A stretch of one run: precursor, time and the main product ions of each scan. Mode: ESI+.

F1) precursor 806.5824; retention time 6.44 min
**Major [> 10 %]** 87.0425 89.0649 133.0830 155.1453 196.1358 239.0956 294.1734 312.3287 349.2811 353.2155 391.2386 433.2178 505.3632 507.2687 569.3954 737.5316 789.4715 789.5417 789.6000 798.0070 804.4415 806.5814

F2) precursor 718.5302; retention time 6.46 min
**Major [> 10 %]** 111.0756 111.8795 133.0836 155.1157 168.0539 177.1152 217.1563 232.9692 287.2556 355.7383 368.2039 369.2002 397.2424 411.1907 423.2994 589.8168 701.5050 709.3706 711.1985 715.4577 716.4172 718.5346

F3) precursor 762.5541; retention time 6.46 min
**Major [> 10 %]** 89.0646 133.0888 134.0881 135.0752 212.8481 222.1235 227.1319 228.1276 243.2309 265.1410 273.1572 283.1798 291.2282 307.1857 367.1709 391.0658 409.2098 441.2781 483.3592 746.5289 759.5380 762.5465

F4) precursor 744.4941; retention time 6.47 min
**Major [> 10 %]** 126.1008 133.0847 134.0996 175.1025 181.1249 189.1226 203.1494 221.1113 315.1422 315.2058 330.1819 343.2221 347.1594 355.7271 358.2775 379.2526 416.2370 443.2849 483.3667 520.2730 581.1393 705.5319

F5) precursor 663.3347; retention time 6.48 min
**Major [> 10 %]** 111.1238 131.0713 184.0772 199.1308 221.1558 365.1396 543.3881 661.3860 663.3370
**Minor [≤ 10 %]** 151.1062 227.1649 247.1735 257.0752 272.1889 273.0752 291.1811 343.2443 349.2368 380.1398 415.2481 435.2024 644.4026

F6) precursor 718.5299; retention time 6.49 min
**Major [> 10 %]** 133.0841 134.0928 166.0703 217.1212 221.1469 277.1870 282.1939 320.1131 330.7024 381.1909 425.2405 425.3307 477.9184 491.3270 506.2756 513.2551 522.2384 627.4037 663.3376 673.1117 704.8828 718.5349

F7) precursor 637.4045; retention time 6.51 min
**Major [> 10 %]** 133.1047 165.0932 223.1380 226.9732 232.1295 267.1193 280.2636 283.1799 313.0109 315.0894 319.2209 344.1878 417.7350 430.8216 458.3489 467.2098 469.3220 544.1888 555.3522 623.3967 635.4334 637.4118

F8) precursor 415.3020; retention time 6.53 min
**Major [> 10 %]** 401.2232 415.3021
**Minor [≤ 10 %]** 141.0192 159.1450 176.9832 187.0695 191.1758 219.2147 232.2143 250.1420 266.1616 301.1357 302.1474 322.2470 329.9652 332.8314 355.2207 357.2321 373.2295 395.3388 396.4305 398.1700

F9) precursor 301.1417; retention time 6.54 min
**Major [> 10 %]** 89.0628 90.0580 95.0861 97.0658 99.0897 112.1067 129.0602 137.1323 153.0084 153.1290 189.0925 197.1367 207.1642 211.2010 245.7815 254.0084 270.2703 283.0326 284.2714 289.1556 299.2860 301.1445

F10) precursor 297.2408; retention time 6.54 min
**Major [> 10 %]** 95.0880 110.1076 137.1300 148.1275 149.0240 151.1282 151.1502 175.1525 179.1478 181.1677 183.1397 205.1661 208.1181 245.0745 251.1240 253.2581 255.0741 258.2781 278.2194 279.2322 280.2632 297.2390

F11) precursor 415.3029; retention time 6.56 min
**Major [> 10 %]** 125.0982 137.0904 151.1110 173.1011 176.1035 210.0642 217.1386 227.2007 248.2372 283.1229 297.2775 299.2688 300.8563 325.2013 349.3480 350.1660 386.6751 396.3078 397.2225 413.1804 413.2559 415.3034

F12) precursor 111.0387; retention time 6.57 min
**Major [> 10 %]** 87.0035 96.0083 99.0117 106.0365

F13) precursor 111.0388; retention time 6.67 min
**Major [> 10 %]** 88.0208 96.0091 97.0316 99.0164 111.0358

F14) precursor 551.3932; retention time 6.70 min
**Major [> 10 %]** 125.0938 147.0841 155.0983 175.0920 177.1134 187.1185 219.1352 232.1200 303.1503 499.8681 505.2784 509.1736 516.8325 528.0967 533.3726 542.8677 543.3801 543.8826 545.3607 548.4029 548.8499 549.3414

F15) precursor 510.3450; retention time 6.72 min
**Major [> 10 %]** 89.0595 133.0851 135.0960 177.1137 195.1266 210.1205 221.1350 232.1174 265.1604 272.2020 284.1709 302.2787 326.2383 336.3988 377.2151 406.7484 415.7748 431.3085 507.3288 507.3611 507.8647 508.3307

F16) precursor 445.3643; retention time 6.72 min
**Major [> 10 %]** 109.1024 128.9587 133.0909 162.1055 164.1188 168.1055 171.1113 175.1078 177.1162 197.1032 223.1528 233.1665 293.2264 337.1759 380.3219 385.2107 395.3285 411.2755 429.3551 435.2873 439.8345 443.3275

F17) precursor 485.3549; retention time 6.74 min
**Major [> 10 %]** 85.1059 110.0492 114.1365 133.0838 134.0927 177.1101 199.1256 228.0645 241.9815 265.1668 303.2818 333.1869 335.7536 337.7491 384.2301 384.2528 393.2545 425.1870 476.8403 477.3398 479.3195 479.8264

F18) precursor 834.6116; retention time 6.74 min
**Major [> 10 %]** 127.1544 131.0712 133.0865 175.0931 177.1121 184.0744 194.9961 243.1674 247.1078 277.1935 327.1941 331.1687 380.3411 418.2388 463.2990 467.1451 473.1539 519.2531 831.5186 832.1893 832.4277 834.6109

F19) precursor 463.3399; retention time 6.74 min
**Major [> 10 %]** 85.1014 89.0592 113.1305 133.0850 143.0782 169.1960 188.1027 221.1438 239.1234 243.1426 258.2525 287.1759 357.2058 362.2279 371.2249 373.7164 454.8315 455.3312 455.8315 455.9090 457.3096 461.2772

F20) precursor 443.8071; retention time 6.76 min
**Major [> 10 %]** 83.0842 85.1004 89.0590 109.0977 117.0904 133.0844 144.0789 166.0882 188.1069 232.1250 285.1669 313.2217 338.2278 347.1925 348.2193 348.7271 407.3338 433.3419 435.2896 435.7953 436.2851 441.3294

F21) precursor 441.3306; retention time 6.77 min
**Major [> 10 %]** 89.0618 109.1065 111.0022 133.0872 144.0772 155.1032 191.1785 199.1289 254.1378 265.1570 305.2235 316.2335 340.3186 349.1994 362.0803 383.1882 391.7617 433.3217 433.8180 435.2951 435.7959 439.2727

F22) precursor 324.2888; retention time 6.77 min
**Major [> 10 %]** 131.0075 149.0749 149.1380 155.0908 178.8924 179.9682 184.0744 192.1417 228.1425 240.9219 245.2269 252.1646 254.1097 279.1231 281.1560 281.2527 283.1730 283.2700 303.1640 305.2444 322.2540

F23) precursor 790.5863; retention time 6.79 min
**Major [> 10 %]** 113.1362 118.0950 128.1179 133.0825 183.0617 183.2150 189.0350 195.0044 227.1288 292.6921 293.2229 363.2388 398.9995 400.2155 474.2874 487.0793 527.3340 716.7172 773.4393 781.8712 788.4330 790.5864

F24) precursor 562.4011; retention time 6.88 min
**Major [> 10 %]** 87.0426 93.0692 121.1040 125.0294 131.0872 161.1288 167.1095 177.0573 217.1124 273.1146 352.1406 359.2679 373.2297 423.2546 439.3178 481.3260 493.3518 500.3444 505.2832 543.9365 560.2681 562.3995

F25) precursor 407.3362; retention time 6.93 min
**Major [> 10 %]** 89.0586 133.0864 145.0468 151.1062 157.1075 177.1182 187.0044 206.8669 245.1369 250.2585 262.9251 273.1376 289.2200 315.1212 325.2572 325.2876 346.0048 361.2262 374.3635 395.1494 405.2625 407.3320

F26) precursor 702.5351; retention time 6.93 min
**Major [> 10 %]** 133.0871 175.1053 177.1093 405.2585 685.5031 687.5448 702.5332
**Minor [≤ 10 %]** 117.0970 127.1488 131.9924 163.1145 167.1044 175.1316 184.0745 233.0634 239.1460 272.2709 298.3412 326.2780 646.6958 685.5555 700.5563

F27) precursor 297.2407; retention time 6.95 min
**Major [> 10 %]** 97.1012 107.0812 109.1087 111.0883 111.1155 123.0898 129.1169 131.9331 136.1240 195.1768 199.1685 223.0194 233.0787 242.1643 245.2242 251.2692 253.2477 262.2263 263.2477 278.0948 279.2231 297.2392

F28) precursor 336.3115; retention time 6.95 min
**Major [> 10 %]** 125.0984 133.0842 151.0951 152.0952 173.1301 187.1051 190.1384 213.2284 290.2319 291.1979 294.1670 312.1570 319.2814 320.2885 323.1223

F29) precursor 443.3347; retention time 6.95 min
**Major [> 10 %]** 443.3354
**Minor [≤ 10 %]** 137.1301 143.0879 145.1019 155.1654 161.1276 167.0993 168.0103 212.1441 254.0848 259.2346 287.0403 287.2155 291.1572 340.6713 360.8864 370.2900 394.6992 397.1081 411.2194 433.3053 441.3496

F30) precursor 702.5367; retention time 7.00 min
**Major [> 10 %]** 111.1197 125.1317 127.1478 133.0880 163.1653 177.1129 183.2233 184.0773 211.1693 239.1789 245.0778 315.2307 351.1044 365.1322 391.2666 417.3209 438.1977 615.3080 668.1902 679.7610 685.5120 702.5347

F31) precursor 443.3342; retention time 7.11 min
**Major [> 10 %]** 97.0638 109.1003 127.0760 133.0840 137.1277 153.1241 189.1116 198.0169 199.1403 206.2068 213.0395 229.0383 259.0871 265.2478 282.2840 291.8901 353.2754 355.3859 383.1378 407.3540 426.3233 443.3379

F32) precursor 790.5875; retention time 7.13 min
**Major [> 10 %]** 133.0841 134.0836 181.1169 183.2124 231.1342 265.2123 295.6997 393.1365 405.1024 408.4463 417.2111 446.8751 475.2780 475.3101 481.2008 497.3603 532.3450 637.4022 733.3541 739.4284 783.1674 790.5910

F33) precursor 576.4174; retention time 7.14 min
**Major [> 10 %]** 82.0726 137.0556 173.1326 178.0931 188.1479 246.1370 251.1336 295.1940 305.0606 329.3120 443.3520 449.3537 453.0486 460.2747 463.3035 471.2879 483.8734 485.1380 556.8383 561.3791 573.3781 576.4167

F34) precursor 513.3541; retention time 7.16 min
**Major [> 10 %]** 133.0863 135.1145 137.1091 191.1703 203.1863 222.7966 225.2185 239.1419 271.0847 311.2723 327.2985 377.7018 421.3590 429.3333 435.3623 456.3210 495.2955 495.3888 497.3469 511.2393 511.3266 513.3560

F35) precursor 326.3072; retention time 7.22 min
**Major [> 10 %]** 93.0673 96.0929 121.1018 127.0738 135.1214 137.1277 169.1226 187.1485 190.0944 191.1869 207.1329 239.0559 254.8838 269.1930 281.0530 303.1859 307.2206 307.2570 308.2913 309.2310 311.2937 321.1881

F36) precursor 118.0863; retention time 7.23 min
**Major [> 10 %]** 91.0588 118.0869

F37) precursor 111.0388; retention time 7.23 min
**Major [> 10 %]** 80.0181 88.0236 90.0146 99.0126

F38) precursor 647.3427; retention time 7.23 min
**Major [> 10 %]** 443.2516 527.3872 568.3718 647.3412
**Minor [≤ 10 %]** 121.0318 141.0996 144.0763 149.0799 199.1235 224.2232 285.1101 288.1797 291.1842 301.2463 337.1066 400.3232 426.3481 435.7957 437.3492 439.3511 479.3275 526.7183

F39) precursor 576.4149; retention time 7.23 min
**Major [> 10 %]** 86.0586 100.9227 107.0811 123.1184 153.0897 181.0849 196.0998 197.2373 200.1544 243.1768 245.1213 261.1841 271.1994 347.1928 397.3458 398.3495 410.7758 417.1380 496.4228 501.3698 574.7213 576.4174

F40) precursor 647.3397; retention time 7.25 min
**Major [> 10 %]** 133.0887 140.0695 155.0934 203.1806 220.1842 225.0962 239.0896 243.1179 243.1427 251.1304 279.2096 319.2245 321.2415 333.2088 391.1996 397.2029 456.3507 471.1843 528.4113 547.3980 647.3422
**Minor [≤ 10 %]** 197.1196

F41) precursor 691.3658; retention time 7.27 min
**Major [> 10 %]** 124.0909 127.1120 133.0841 177.1632 186.1437 209.1577 231.1433 249.1811 287.8221 293.9112 384.2166 453.3958 460.3089 497.3250 556.7212 571.4120 572.4123 589.4454 590.4353 653.4778 675.4446 691.3677

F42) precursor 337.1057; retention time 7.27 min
**Major [> 10 %]** 99.0838 110.1056 111.0861 177.0944 187.9762 191.0138 223.1113 257.0848 280.3070 335.1750

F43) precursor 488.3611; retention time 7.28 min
**Major [> 10 %]** 153.1020 175.0685 175.1105 217.0890 217.2238 220.1430 245.1321 249.1497 261.1549 269.2159 315.1919 323.2758 324.3776 339.2783 384.2244 435.2398 458.2895 467.3518 469.3241 470.3391 486.3730 488.3670

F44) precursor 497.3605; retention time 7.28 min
**Major [> 10 %]** 135.0822 137.1324 148.0889 151.0818 153.8976 158.9621 168.0334 179.0867 180.9966 199.1432 211.1347 258.1346 271.0947 287.1614 322.3186 324.6892 436.1942 441.1490 458.3150 495.3227 495.3851 497.3554

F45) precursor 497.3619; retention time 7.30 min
**Major [> 10 %]** 111.0422 154.0975 161.0948 199.1125 204.1852 263.1962 279.0505 311.2481 324.3242 331.1910 354.2331 366.1931 370.2748 375.1913 406.4483 446.2832 479.3802 480.3993 494.5658 495.3146 495.3531 497.3588

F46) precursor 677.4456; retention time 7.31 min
**Major [> 10 %]** 102.9479 129.0966 189.1146 227.1831 235.0313 240.9347 246.1528 247.2144 311.1078 315.2379 333.2527 337.2457 347.2487 411.2235 456.4404 478.3057 534.9861 563.3486 623.4355 624.4551 673.1898 675.6989

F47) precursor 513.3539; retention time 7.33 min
**Major [> 10 %]** 111.1218 175.1562 177.1104 183.1050 194.9131 213.2284 215.1719 233.1516 243.1584 283.1601 284.1846 288.1495 435.2152 455.3495 465.2700 471.9877 478.3578 478.3926 479.4019 511.3252 511.3791 513.3561

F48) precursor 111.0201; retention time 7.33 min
**Major [> 10 %]** 82.0187 98.0093 106.0121 109.0112

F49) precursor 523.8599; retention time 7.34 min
**Major [> 10 %]** 93.0712 99.0462 105.0298 109.1004 123.1185 159.1176 177.1050 196.1194 205.1407 221.1352 291.9786 317.2068 333.1836 371.2469 417.2478 417.7314 471.9573 505.3459 507.3822 509.4119 514.3638 521.3369

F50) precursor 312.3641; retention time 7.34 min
**Major [> 10 %]** 85.0987 109.1014 139.1113 149.0630 151.1210 154.0727 154.1295 196.1305 213.2167 233.2274 250.1612 251.0864 268.1471 277.2501 278.1047 289.2167 293.2777 295.2590 296.2334 297.2881 312.3648
**Minor [≤ 10 %]** 256.2345

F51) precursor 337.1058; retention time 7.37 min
**Major [> 10 %]** 109.0984 152.0781 153.0996 158.0087 234.9307 286.6935 303.2164 321.2491 321.3095 335.1970 335.2591 337.1056
**Minor [≤ 10 %]** 131.9240

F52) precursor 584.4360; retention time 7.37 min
**Major [> 10 %]** 101.0706 113.0602 131.1124 133.0888 145.1187 167.1045 175.1422 189.1611 192.9889 240.1022 278.0783 286.1350 295.1942 335.1897 348.2014 420.2787 519.1044 520.1194 539.4185 547.3148 559.3513 582.3954

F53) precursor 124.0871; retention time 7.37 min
**Major [> 10 %]** 124.0400 124.0848

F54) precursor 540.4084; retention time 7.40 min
**Major [> 10 %]** 99.0423 125.1006 193.1574 197.1229 221.1441 227.1291 228.1248 237.2215 239.0959 288.1764 297.2470 327.2052 387.2270 389.3776 389.9780 401.2547 423.1976 485.3616 495.3808 508.3670 530.8236 540.4130

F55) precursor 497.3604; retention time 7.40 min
**Major [> 10 %]** 98.9928 155.1084 191.1842 195.1101 195.1601 213.2138 214.1292 267.9356 281.2431 354.3040 355.2851 396.0827 411.3000 425.3350 436.3272 443.1681 479.3931 481.3581 491.3670 495.3520 495.7570 497.3591

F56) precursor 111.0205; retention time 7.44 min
**Major [> 10 %]** 87.0037 91.0266 99.0146 106.0182

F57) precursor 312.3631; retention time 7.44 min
**Major [> 10 %]** 125.1007 157.1055 237.1114 310.1408 312.3612
**Minor [≤ 10 %]** 149.1311 157.1229 159.1202 223.2095 228.2271 239.2406 257.2668 268.2645 271.0949 273.1478 275.2760 281.2233 291.0556 293.2779 295.0099 310.7924

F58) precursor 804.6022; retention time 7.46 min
**Major [> 10 %]** 133.0862 177.1117 787.5697 801.4708 804.6067
**Minor [≤ 10 %]** 113.1322 147.0385 184.0775 199.1126 206.1073 223.1532 227.1263 284.2518 319.1575 329.2115 331.2309 334.2007 346.0238 411.2640 453.3624 802.2487 802.5131

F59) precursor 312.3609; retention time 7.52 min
**Major [> 10 %]** 125.1317 164.1088 179.1746 255.8942 295.2386 295.2830 305.7904 312.3651
**Minor [≤ 10 %]** 169.1253 310.7747

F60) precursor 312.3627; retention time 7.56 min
**Major [> 10 %]** 85.0694 95.0842 99.0799 109.1025 115.0730 141.0950 149.0606 161.0973 176.9887 210.1365 223.2005 224.2115 241.2217 270.2772 275.2644 293.1791 293.2805 302.1339 310.2703 312.3606
**Minor [≤ 10 %]** 227.1981 297.2814

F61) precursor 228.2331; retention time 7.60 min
**Major [> 10 %]** 90.9755 149.0656 160.1073 183.1347 186.9883 191.1404 228.2340
**Minor [≤ 10 %]** 153.0013

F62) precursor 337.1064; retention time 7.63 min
**Major [> 10 %]** 89.0591 107.0894 123.1163 149.1359 168.0464 169.1280 181.0877 193.0691 215.1428 240.2625 279.1236 301.8265 320.1881 335.1882 337.1024

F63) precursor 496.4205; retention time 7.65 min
**Major [> 10 %]** 119.0866 124.1197 147.1143 215.1455 221.1542 256.8075 268.3000 269.1147 279.2063 349.2679 385.1445 392.2777 417.3045 427.3148 437.3370 437.3710 443.3562 478.3270 479.3948 480.3947 481.3578 496.4274

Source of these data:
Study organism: Homo sapiens
Instrument: maXis
Study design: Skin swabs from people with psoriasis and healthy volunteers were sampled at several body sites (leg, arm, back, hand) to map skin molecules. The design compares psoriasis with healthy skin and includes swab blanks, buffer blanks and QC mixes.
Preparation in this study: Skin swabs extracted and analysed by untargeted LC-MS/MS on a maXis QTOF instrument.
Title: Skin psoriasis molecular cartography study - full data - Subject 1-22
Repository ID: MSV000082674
